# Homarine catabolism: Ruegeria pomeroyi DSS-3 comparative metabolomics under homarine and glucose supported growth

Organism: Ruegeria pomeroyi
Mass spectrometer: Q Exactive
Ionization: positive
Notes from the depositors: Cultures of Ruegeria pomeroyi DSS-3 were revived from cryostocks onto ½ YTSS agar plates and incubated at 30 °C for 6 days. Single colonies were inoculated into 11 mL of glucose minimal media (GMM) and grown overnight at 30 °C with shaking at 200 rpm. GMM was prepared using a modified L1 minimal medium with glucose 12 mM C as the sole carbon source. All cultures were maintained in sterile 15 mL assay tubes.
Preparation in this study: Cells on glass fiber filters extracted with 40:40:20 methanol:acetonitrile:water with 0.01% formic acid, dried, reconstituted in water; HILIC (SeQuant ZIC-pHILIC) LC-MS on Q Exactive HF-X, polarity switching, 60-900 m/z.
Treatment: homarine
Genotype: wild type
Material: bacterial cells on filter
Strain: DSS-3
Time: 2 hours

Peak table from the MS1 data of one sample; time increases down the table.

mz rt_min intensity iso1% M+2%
150.0663 24.90 2.4e4 - -
99.0670 24.90 1.9e4 - -
198.0551 24.92 1.3e5 - -
236.8973 24.92 8.7e4 - -
252.0454 24.92 7.4e4 - -
259.1475 24.92 5.0e4 - -
217.1071 24.92 4.2e4 - -
277.0980 24.92 4.0e4 - -
180.9396 24.92 3.1e4 - -
334.0893 24.92 2.7e4 - -
304.2480 24.92 2.7e4 - -
158.0812 24.92 2.3e4 - -
396.9132 24.92 2.0e4 - -
144.9275 24.94 1.1e5 - -
134.0126 24.94 6.3e4 - -
118.0352 24.94 4.2e4 - -
216.0115 24.94 2.6e4 - -
155.9943 24.94 2.6e4 - -
252.1445 24.94 2.4e4 - -
109.0652 24.94 2.2e4 - -
121.9664 24.94 2.1e4 - -
92.0348 24.95 8.2e4 - -
